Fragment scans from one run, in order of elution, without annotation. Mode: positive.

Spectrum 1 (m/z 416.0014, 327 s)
dominant [over 20%] | 296.963, 416.001
intermediate [5 to 20%] | 259.998
minor [up to 5%] | 120.044, 258.988, 261.994, 269.952, 295.970, 388.005

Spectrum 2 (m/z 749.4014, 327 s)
dominant [over 20%] | 175.086, 176.090, 183.047, 190.032, 191.034, 221.074
intermediate [5 to 20%] | 177.092, 184.050, 261.184, 268.144

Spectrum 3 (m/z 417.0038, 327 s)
dominant [over 20%] | 297.966, 417.004
intermediate [5 to 20%] | 221.038, 259.997, 261.000, 263.013, 296.963
minor [up to 5%] | 121.048, 137.006, 203.028

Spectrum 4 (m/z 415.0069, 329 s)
dominant [over 20%] | 295.970, 415.007
intermediate [5 to 20%] | 259.004, 261.001, 294.966
minor [up to 5%] | 120.044, 258.001, 259.997, 387.013

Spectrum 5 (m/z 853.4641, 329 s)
dominant [over 20%] | 175.087, 190.032
intermediate [5 to 20%] | 187.086, 221.074
minor [up to 5%] | 120.044, 283.169

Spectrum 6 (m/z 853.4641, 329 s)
dominant [over 20%] | 175.086, 190.032, 191.035
intermediate [5 to 20%] | 176.090, 187.086, 221.075
minor [up to 5%] | 222.077

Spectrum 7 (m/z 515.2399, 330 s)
dominant [over 20%] | 175.086, 190.032
intermediate [5 to 20%] | 187.086, 221.074

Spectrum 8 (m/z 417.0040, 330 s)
dominant [over 20%] | 297.966, 417.004
intermediate [5 to 20%] | 221.037, 261.001, 296.964
minor [up to 5%] | 190.031, 203.026, 250.007, 259.997, 263.014

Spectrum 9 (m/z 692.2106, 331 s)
dominant [over 20%] | 175.087, 190.031, 436.016, 438.023, 471.991, 638.224, 674.200
intermediate [5 to 20%] | 177.128, 412.007, 425.012

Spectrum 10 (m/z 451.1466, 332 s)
dominant [over 20%] | 283.966, 296.974, 451.146
minor [up to 5%] | 284.975, 297.983, 310.989, 339.021

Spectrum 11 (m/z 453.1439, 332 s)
dominant [over 20%] | 285.964, 298.971, 453.144
intermediate [5 to 20%] | 198.184, 282.280
minor [up to 5%] | 87.071, 168.112, 298.901, 299.976, 349.959

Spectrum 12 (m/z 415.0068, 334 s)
dominant [over 20%] | 295.969, 415.007
intermediate [5 to 20%] | 259.004, 261.001, 294.966
minor [up to 5%] | 120.044, 258.000, 259.997, 387.009

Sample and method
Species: Pseudomonas
Mass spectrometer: Q Exactive
Fraction: 21
Method: collision energy 40
Dataset: Fractions Pseudomonas
